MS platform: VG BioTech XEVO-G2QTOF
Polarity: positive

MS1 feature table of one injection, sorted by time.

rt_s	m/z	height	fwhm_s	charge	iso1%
286	130.967	7.4e2	1	-	-
286	722.298	4.3e2	1	-	-
286	171.993	3.8e2	4	-	-
287	647.127	6.6e2	2	-	-
287	154.991	4.8e2	1	-	-
288	186.957	1.0e3	3	-	-
288	647.123	6.3e2	2	-	-
288	128.951	5.4e2	4	-	-
288	207.139	4.3e2	1	-	-
288	615.260	3.7e2	1	-	-
288	149.097	3.9e2	2	-	-
289	323.137	5.8e2	1	1	21
289	571.258	4.2e2	1	-	-
289	207.135	3.6e2	1	-	-
289	647.131	4.7e2	2	-	-
289	285.122	4.4e2	2	-	-
290	615.246	9.0e2	1	-	-
290	578.419	6.7e2	1	-	-
290	186.956	1.0e3	1	-	-
290	616.254	4.1e2	2	-	-
291	579.408	8.3e2	2	-	-
291	133.101	5.9e2	2	-	-
291	416.357	5.5e2	1	-	-
291	603.280	1.0e3	4	-	-
291	416.352	4.8e2	1	-	-
291	209.155	5.3e2	3	-	-
292	604.286	5.0e2	2	-	-
292	112.019	4.0e2	1	-	-
292	777.339	5.0e2	1	1	47
292	647.130	4.2e2	1	-	-
292	604.281	4.2e2	2	1	42
293	576.178	4.8e2	2	-	-
293	130.968	4.3e2	1	-	-
293	604.291	3.6e2	1	-	-
293	288.254	4.3e2	2	-	-
293	647.119	6.2e2	2	-	-
294	592.185	4.5e2	1	-	-
294	482.230	8.1e2	3	1	30
294	482.222	7.8e2	1	-	-
294	527.215	7.0e2	2	-	-
294	154.990	5.3e2	7	-	-
294	335.059	3.6e2	1	-	-
294	208.067	9.7e2	1	-	-
294	795.348	4.6e2	1	-	-
294	241.617	4.6e2	1	-	-
294	617.263	3.7e2	2	1	53
295	175.039	4.2e2	2	-	-
295	291.089	4.1e2	3	-	-
295	592.176	5.9e2	2	-	-
295	127.039	5.2e2	1	-	-
295	368.116	3.7e2	1	-	-
295	749.332	8.4e2	1	-	-
295	747.319	8.4e2	1	1	45
295	810.328	5.8e2	1	1	24
295	225.078	3.8e2	1	-	-
295	202.127	6.8e2	2	-	-
295	749.354	3.6e2	1	1	40
295	368.109	6.3e2	2	-	-
295	352.114	6.7e2	2	-	-
295	371.121	6.3e2	1	-	-
295	154.989	4.2e2	2	-	-
296	809.326	7.6e2	3	-	-
296	650.281	3.7e2	1	-	-
296	631.277	4.6e2	3	-	-
296	747.329	9.4e2	1	-	-
296	749.345	5.8e2	1	-	-
296	795.339	5.6e2	3	1	45
296	647.114	4.2e2	1	-	-
296	585.263	5.6e2	1	-	-
296	202.123	4.6e2	1	-	-
296	112.019	3.8e2	1	-	-
296	794.321	9.6e2	0	-	-
296	631.145	4.4e2	2	-	-
296	352.107	3.9e2	1	-	-
296	526.227	6.7e2	1	-	-
296	169.979	6.9e2	1	-	-
296	647.126	5.4e2	1	1	23
296	457.207	5.5e2	2	-	-
296	335.060	3.9e2	1	-	-
297	110.018	4.2e2	2	-	-
297	585.273	9.6e2	2	-	-
297	208.068	3.9e2	1	-	-
297	335.064	3.8e2	1	-	-
297	492.218	5.4e2	2	1	31
297	207.138	3.6e2	1	-	-
297	586.269	3.6e2	1	-	-
298	186.959	8.7e2	1	1	14
298	586.277	3.5e2	2	-	-
298	186.956	9.0e2	3	-	-
298	169.982	3.6e2	1	-	-
299	182.986	4.9e2	1	-	-
299	383.111	4.5e2	2	-	-
299	192.150	3.6e2	1	-	-
300	275.054	7.2e2	2	-	-
300	383.102	3.6e2	1	-	-
300	439.196	6.7e2	3	-	-
300	219.099	4.7e2	1	-	-
300	457.206	6.3e2	1	1	27
300	192.147	6.2e2	2	-	-
301	575.168	8.4e2	1	-	-
301	421.183	3.8e2	1	-	-
301	647.128	4.7e2	1	-	-
301	133.102	9.3e2	3	-	-
301	575.188	5.1e2	1	-	-
302	110.021	5.1e2	1	-	-
302	209.155	3.8e2	1	-	-
302	321.105	5.4e2	3	-	-
302	495.161	4.0e2	2	-	-
302	209.151	5.2e2	1	-	-
302	575.173	6.5e2	1	-	-
302	321.111	4.8e2	1	-	-
303	714.283	4.6e2	1	-	-
303	155.061	3.8e2	2	-	-
303	207.063	8.4e2	2	-	-
303	738.315	3.8e2	1	-	-
303	193.050	8.9e2	3	-	-
303	575.175	7.4e2	2	1	35
304	837.354	5.1e2	1	1	31
304	207.136	4.1e2	1	-	-
304	355.116	3.8e2	1	-	-
304	734.286	7.3e2	2	1	49
304	714.280	6.7e2	1	1	54
304	182.985	6.1e2	1	-	-
304	128.949	4.9e2	1	-	-
304	225.150	4.5e2	2	-	-
304	545.270	4.7e2	3	-	-
305	574.266	6.0e2	1	-	-
305	738.311	4.9e2	2	-	-
305	575.279	9.0e2	1	-	-
305	706.289	4.9e2	1	-	-
305	737.296	9.8e2	1	-	-
305	512.202	9.2e2	3	1	28
305	602.261	6.9e2	1	-	-
305	128.951	6.9e2	1	-	-
305	617.264	3.5e2	1	-	-
306	591.277	4.9e2	1	-	-
306	647.128	3.6e2	1	-	-
306	574.273	7.5e2	2	-	-
306	452.226	3.6e2	2	-	-
306	635.270	1.0e3	3	1	46
306	452.214	4.6e2	2	-	-
306	737.324	4.1e2	1	-	-
306	602.267	7.8e2	1	1	34
306	287.138	4.4e2	2	-	-
306	127.038	4.3e2	2	-	-
306	621.281	7.3e2	3	-	-
306	130.969	4.4e2	1	-	-
306	369.114	5.6e2	1	-	-
306	575.188	4.3e2	1	-	-
306	317.045	3.7e2	1	-	-
307	130.966	6.7e2	7	-	-
307	808.335	3.5e2	2	-	-
307	182.986	5.4e2	1	-	-
307	591.282	4.3e2	1	-	-
307	636.275	4.1e2	1	-	-
307	369.109	4.3e2	1	-	-
307	575.176	9.3e2	3	-	-
307	736.300	6.2e2	1	-	-
307	128.950	5.8e2	2	-	-
307	512.206	5.7e2	1	-	-
308	326.109	5.6e2	1	-	-
308	807.343	8.2e2	2	1	51
308	192.062	4.5e2	1	-	-
308	635.259	4.0e2	1	-	-
308	112.018	3.6e2	1	-	-
308	326.104	5.6e2	1	-	-
309	110.020	5.4e2	3	-	-
309	369.119	5.6e2	1	-	-
309	488.131	3.7e2	3	-	-
309	186.956	1.0e3	9	-	-
309	326.111	6.8e2	1	-	-
309	807.326	5.1e2	0	-	-
309	369.115	5.5e2	2	-	-
309	127.039	3.5e2	1	-	-
310	192.065	1.0e3	3	1	24
310	191.142	5.0e2	1	-	-
311	575.170	9.0e2	1	-	-
311	369.119	5.3e2	1	-	-
311	169.977	8.6e2	6	-	-
311	154.990	5.3e2	5	-	-
311	182.986	5.7e2	6	-	-
312	476.224	5.0e2	1	1	45
312	476.230	5.5e2	2	1	40
312	197.118	3.5e2	2	-	-
312	197.113	4.0e2	2	-	-
312	805.326	4.2e2	2	-	-
314	337.196	4.2e2	2	-	-
314	111.022	4.9e2	2	-	-
314	209.153	4.5e2	3	-	-
315	112.016	4.0e2	1	-	-
315	566.301	3.7e2	3	-	-
316	128.951	5.2e2	4	-	-
316	631.141	3.7e2	1	-	-
316	576.179	1.0e3	4	-	-
316	535.179	9.1e2	3	1	25
316	517.173	5.8e2	2	-	-
316	824.339	5.1e2	1	-	-
317	535.189	6.3e2	1	-	-
317	807.348	5.5e2	2	-	-
317	130.968	4.7e2	1	-	-
317	182.985	6.4e2	2	-	-
317	807.355	4.0e2	1	-	-
317	517.165	6.0e2	1	-	-
318	110.020	6.7e2	2	-	-
318	823.350	4.9e2	1	-	-
319	111.021	6.1e2	5	-	-
320	171.993	4.4e2	1	-	-
320	111.019	5.3e2	1	-	-
320	339.219	5.0e2	2	-	-
321	321.207	6.0e2	1	-	-
321	805.323	6.4e2	1	1	32
321	182.986	5.1e2	2	-	-
321	128.950	5.9e2	2	-	-
322	543.211	8.7e2	1	-	-
322	806.332	4.0e2	0	1	43
322	128.947	3.8e2	0	-	-
322	576.192	4.1e2	1	-	-
322	169.977	9.2e2	6	-	-
322	209.149	6.8e2	1	-	-
323	805.334	6.1e2	1	-	-
323	661.277	4.0e2	1	1	33
323	677.273	3.7e2	2	1	54
323	128.953	5.0e2	2	-	-
324	677.287	4.1e2	3	-	-
324	575.168	6.2e2	1	-	-
324	631.282	4.7e2	1	-	-
324	572.256	4.3e2	1	-	-
324	182.984	5.3e2	3	-	-
324	181.125	4.8e2	1	-	-
325	210.154	3.5e2	1	-	-
325	335.062	4.5e2	3	-	-
325	572.263	6.3e2	2	-	-
325	572.270	4.7e2	1	-	-
325	631.271	4.1e2	2	-	-
325	575.179	3.6e2	1	-	-
325	186.956	8.7e2	5	-	-
325	572.249	3.9e2	1	-	-
325	111.020	7.4e2	1	-	-
326	597.124	3.7e2	1	-	-
326	554.219	4.4e2	0	-	-
326	192.151	4.7e2	1	-	-
326	163.111	7.2e2	2	-	-
326	110.021	5.0e2	1	-	-
326	192.141	3.9e2	1	-	-
326	597.133	3.6e2	1	-	-
326	111.023	4.8e2	1	-	-
326	526.193	3.7e2	1	-	-
327	581.164	9.0e2	2	-	-
327	421.183	8.7e2	2	-	-
327	464.246	4.4e2	1	-	-
327	182.989	3.9e2	1	-	-
327	192.147	6.5e2	2	-	-
327	596.118	4.4e2	2	-	-
327	137.097	3.9e2	1	-	-
327	526.213	4.1e2	1	-	-
327	112.018	3.7e2	1	-	-
327	464.236	6.9e2	1	-	-
327	403.185	4.5e2	1	-	-
327	327.207	4.5e2	1	-	-
327	189.092	4.2e2	1	-	-
328	403.170	4.3e2	2	-	-
328	169.974	5.0e2	1	-	-
328	279.095	3.5e2	2	-	-
328	464.242	7.0e2	1	-	-
329	154.994	4.1e2	1	-	-
329	192.145	3.9e2	1	-	-
329	171.993	3.6e2	1	-	-
330	110.022	5.8e2	2	-	-
330	182.081	5.3e2	2	-	-
330	110.020	6.3e2	5	-	-
330	182.985	4.8e2	3	-	-
330	128.951	5.8e2	9	-	-
330	111.020	7.7e2	5	-	-
330	112.018	4.8e2	1	-	-
331	130.966	6.7e2	3	-	-
331	225.147	3.6e2	1	-	-
331	207.139	4.1e2	2	-	-
332	225.149	4.4e2	1	-	-
332	171.992	3.7e2	2	-	-
332	207.136	3.7e2	1	-	-
333	154.990	6.0e2	2	-	-
334	258.131	3.7e2	1	-	-
334	207.066	3.7e2	2	-	-
334	112.018	3.6e2	1	-	-
335	339.218	7.7e2	1	-	-
335	182.984	5.8e2	2	-	-
335	111.020	7.4e2	3	-	-
336	182.987	4.2e2	3	-	-
337	186.956	1.0e3	23	-	-
337	110.022	3.6e2	1	-	-
337	568.330	5.0e2	1	-	-
338	179.105	4.6e2	1	-	-
338	179.110	4.1e2	1	-	-
338	540.201	3.6e2	1	-	-
338	164.070	4.5e2	3	-	-
338	365.234	4.1e2	1	-	-
338	527.287	4.1e2	1	-	-
339	163.111	4.0e2	2	-	-
339	173.133	3.9e2	0	-	-
339	568.312	3.6e2	1	-	-
339	207.064	5.2e2	2	-	-
339	504.270	4.0e2	1	-	-
339	601.267	8.7e2	2	-	-
339	648.271	5.8e2	1	-	-
339	365.229	5.5e2	1	1	29
339	110.020	6.2e2	2	-	-
339	663.267	6.1e2	3	-	-
339	540.194	5.3e2	2	-	-
339	365.235	4.9e2	1	-	-
340	603.282	6.9e2	1	1	32
340	648.292	4.2e2	1	-	-
340	602.268	4.5e2	2	-	-
340	613.272	4.3e2	1	-	-
340	586.273	6.1e2	2	-	-
340	633.277	3.6e2	1	-	-
340	587.284	8.5e2	2	-	-
340	648.269	7.1e2	2	-	-
340	207.067	4.1e2	1	-	-
340	633.296	4.5e2	1	-	-
341	629.262	4.6e2	2	-	-
341	603.279	6.0e2	2	-	-
341	110.018	5.1e2	2	-	-
341	112.018	4.9e2	2	-	-
341	524.202	6.0e2	2	-	-
342	181.123	7.5e2	3	-	-
345	339.214	5.0e2	2	-	-
345	154.990	5.9e2	3	-	-
346	339.220	4.4e2	1	-	-
346	128.951	6.2e2	1	-	-
346	182.988	4.2e2	2	-	-
347	504.274	6.0e2	2	-	-
347	171.994	4.3e2	1	-	-
347	207.140	6.1e2	1	-	-
348	154.992	5.3e2	1	-	-
348	182.985	4.5e2	2	-	-
348	615.243	4.2e2	1	-	-
349	571.255	3.7e2	1	-	-
349	616.256	3.8e2	2	-	-
350	615.248	7.6e2	2	-	-
350	111.020	6.2e2	2	-	-
350	207.066	4.8e2	1	-	-
350	110.020	6.4e2	1	-	-
350	128.954	4.3e2	1	-	-
350	112.019	3.8e2	2	-	-
350	154.994	4.1e2	1	-	-
350	616.248	3.7e2	0	-	-
351	323.222	4.0e2	1	-	-
351	548.300	5.5e2	2	-	-
352	111.021	8.2e2	3	-	-
352	169.981	5.9e2	1	-	-
352	337.205	7.6e2	1	-	-
352	337.198	6.4e2	3	-	-
353	153.011	3.8e2	1	-	-
354	186.957	9.8e2	8	-	-
354	321.205	3.7e2	1	-	-
354	111.021	7.8e2	5	-	-
355	112.020	3.7e2	1	-	-
355	154.995	5.4e2	1	-	-
355	171.994	3.6e2	1	-	-
356	112.017	4.9e2	1	-	-
358	130.966	6.5e2	1	-	-
358	110.017	4.1e2	1	-	-
358	219.174	4.4e2	1	-	-
358	148.075	3.8e2	2	-	-
359	219.177	4.9e2	1	-	-
359	111.020	8.3e2	1	-	-
359	112.017	5.9e2	0	-	-
360	275.200	3.7e2	1	-	-
360	340.220	5.3e2	1	-	-
360	340.214	4.3e2	1	-	-
360	322.209	9.1e2	3	-	-
360	340.225	6.5e2	1	-	-
360	154.990	5.4e2	2	-	-
361	539.231	3.5e2	1	-	-
361	322.205	5.9e2	1	-	-
361	615.280	5.0e2	1	-	-
361	154.992	4.6e2	1	-	-
361	275.199	4.1e2	1	-	-
362	275.202	6.1e2	1	-	-
362	182.989	4.5e2	1	-	-
362	600.308	6.7e2	1	-	-
362	615.289	5.2e2	1	1	44
362	291.196	3.9e2	1	-	-
363	233.192	3.9e2	1	-	-
363	601.295	5.5e2	1	-	-
363	182.986	5.2e2	7	-	-
363	195.138	4.2e2	1	-	-
363	293.211	4.0e2	3	-	-
363	233.189	7.0e2	3	-	-
363	128.954	3.9e2	2	-	-
364	186.955	8.2e2	1	-	-
364	600.282	4.1e2	1	-	-
364	323.221	4.8e2	2	-	-
365	275.204	4.9e2	1	-	-
365	182.987	4.7e2	1	-	-
366	139.987	3.8e2	1	-	-
366	202.050	3.8e2	1	-	-
366	112.018	4.4e2	2	-	-
366	153.011	4.2e2	1	-	-
367	202.056	3.5e2	1	-	-
